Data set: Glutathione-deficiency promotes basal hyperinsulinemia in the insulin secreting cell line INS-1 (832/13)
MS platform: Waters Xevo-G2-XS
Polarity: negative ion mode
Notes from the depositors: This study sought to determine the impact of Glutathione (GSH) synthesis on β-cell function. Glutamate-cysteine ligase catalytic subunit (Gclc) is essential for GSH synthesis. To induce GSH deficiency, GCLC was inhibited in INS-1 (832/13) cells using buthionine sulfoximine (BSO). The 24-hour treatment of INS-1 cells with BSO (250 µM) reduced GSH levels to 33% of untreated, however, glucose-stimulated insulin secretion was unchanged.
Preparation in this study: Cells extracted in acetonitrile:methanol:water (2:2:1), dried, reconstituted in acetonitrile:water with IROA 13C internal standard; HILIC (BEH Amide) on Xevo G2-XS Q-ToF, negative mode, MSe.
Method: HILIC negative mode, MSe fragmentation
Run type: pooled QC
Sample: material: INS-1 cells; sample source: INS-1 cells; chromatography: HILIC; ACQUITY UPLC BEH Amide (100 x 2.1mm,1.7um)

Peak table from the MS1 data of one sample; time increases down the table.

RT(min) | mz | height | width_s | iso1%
4.11 | 196.992 | 2.6e3 | 17 | -
4.11 | 332.079 | 2.3e3 | 12 | -
4.13 | 210.154 | 9.5e3 | 4 | -
4.13 | 310.180 | 6.0e3 | 5 | -
4.13 | 209.149 | 3.9e3 | 4 | -
4.13 | 197.807 | 2.4e3 | 8 | -
4.14 | 431.228 | 1.5e4 | 4 | -
4.14 | 126.054 | 2.7e3 | 6 | -
4.18 | 413.204 | 3.3e4 | 5 | -
4.18 | 369.176 | 5.9e3 | 5 | -
4.18 | 116.070 | 4.7e3 | 4 | -
4.18 | 256.237 | 2.5e3 | 15 | -
4.20 | 128.034 | 1.8e4 | 5 | -
4.20 | 216.112 | 1.1e4 | 5 | -
4.20 | 472.133 | 3.9e3 | 6 | -
4.20 | 180.115 | 2.7e3 | 4 | -
4.20 | 207.042 | 2.6e3 | 5 | -
4.20 | 472.276 | 2.6e3 | 7 | -
4.21 | 195.134 | 1.4e4 | 4 | -
4.21 | 196.060 | 8.1e3 | 5 | -
4.21 | 150.053 | 7.6e3 | 5 | -
4.21 | 194.044 | 7.2e3 | 5 | -
4.21 | 189.066 | 5.6e3 | 9 | -
4.21 | 188.084 | 5.3e3 | 8 | -
4.21 | 148.042 | 3.7e3 | 6 | -
4.23 | 226.150 | 3.7e4 | 4 | -
4.23 | 217.119 | 7.6e3 | 4 | -
4.23 | 153.066 | 6.7e3 | 6 | -
4.23 | 235.074 | 5.4e3 | 6 | -
4.23 | 238.176 | 5.1e3 | 7 | -
4.23 | 291.158 | 3.5e3 | 5 | -
4.23 | 357.246 | 3.1e3 | 4 | -
4.23 | 144.028 | 3.1e3 | 7 | -
4.25 | 295.105 | 1.6e4 | 8 | -
4.25 | 274.062 | 3.5e3 | 14 | -
4.26 | 130.843 | 3.8e4 | 4 | -
4.26 | 136.107 | 3.6e4 | 5 | -
4.26 | 199.037 | 2.9e4 | 4 | -
4.26 | 343.171 | 2.1e4 | 4 | -
4.26 | 414.246 | 1.8e4 | 4 | 32
4.26 | 272.099 | 1.6e4 | 9 | -
4.26 | 135.103 | 1.1e4 | 4 | -
4.26 | 238.056 | 1.0e4 | 5 | -
4.26 | 359.150 | 9.9e3 | 5 | -
4.26 | 430.222 | 7.2e3 | 4 | -
4.26 | 258.082 | 6.0e3 | 4 | -
4.26 | 172.957 | 5.7e3 | 18 | -
4.26 | 329.156 | 5.3e3 | 5 | -
4.26 | 338.080 | 5.3e3 | 4 | -
4.26 | 210.058 | 2.9e3 | 10 | -
4.28 | 204.019 | 1.8e4 | 3 | -
4.28 | 206.017 | 7.3e3 | 5 | -
4.28 | 242.101 | 2.5e3 | 14 | -
4.30 | 566.164 | 5.6e4 | 4 | -
4.30 | 333.122 | 3.0e4 | 4 | -
4.30 | 305.158 | 2.4e4 | 4 | -
4.30 | 198.073 | 1.5e4 | 7 | -
4.30 | 441.150 | 2.7e3 | 5 | -
4.32 | 495.091 | 5.6e4 | 4 | -
4.32 | 481.076 | 3.5e4 | 4 | -
4.32 | 593.069 | 3.4e4 | 4 | -
4.32 | 579.053 | 2.6e4 | 4 | -
4.32 | 664.145 | 1.6e4 | 3 | -
4.32 | 395.986 | 1.6e4 | 5 | -
4.32 | 312.027 | 1.5e4 | 4 | -
4.32 | 493.963 | 1.5e4 | 5 | -
4.32 | 397.113 | 1.3e4 | 4 | -
4.32 | 497.088 | 1.2e4 | 4 | -
4.32 | 485.130 | 7.7e3 | 4 | -
4.32 | 262.048 | 5.1e3 | 8 | -
4.32 | 397.983 | 4.6e3 | 9 | -
4.32 | 729.850 | 3.9e3 | 4 | -
4.32 | 234.083 | 3.7e3 | 4 | -
4.32 | 408.041 | 3.0e3 | 4 | -
4.32 | 370.075 | 2.4e3 | 4 | -
4.33 | 316.080 | 6.2e4 | 5 | -
4.33 | 410.002 | 5.9e4 | 4 | 10
4.33 | 507.979 | 4.5e4 | 5 | 13
4.33 | 326.041 | 3.2e4 | 5 | -
4.33 | 605.955 | 1.9e4 | 6 | -
4.33 | 302.065 | 1.7e4 | 3 | -
4.33 | 703.934 | 1.5e4 | 6 | -
4.33 | 591.940 | 7.8e3 | 4 | -
4.33 | 607.955 | 7.2e3 | 5 | -
4.33 | 841.848 | 6.8e3 | 4 | -
4.33 | 757.887 | 6.8e3 | 5 | -
4.33 | 705.929 | 6.7e3 | 6 | -
4.33 | 689.916 | 6.7e3 | 5 | -
4.33 | 743.871 | 6.4e3 | 4 | -
4.33 | 855.861 | 5.7e3 | 5 | -
4.33 | 1037.796 | 5.3e3 | 5 | -
4.33 | 88.039 | 5.3e3 | 6 | -
4.33 | 955.840 | 5.0e3 | 8 | -
4.33 | 328.038 | 4.7e3 | 5 | -
4.33 | 146.081 | 4.6e3 | 5 | -
4.33 | 759.888 | 3.6e3 | 4 | -
4.33 | 691.919 | 3.3e3 | 4 | -
4.33 | 593.938 | 3.0e3 | 4 | -
4.33 | 127.001 | 2.3e3 | 4 | -
4.35 | 619.974 | 2.6e4 | 7 | 17
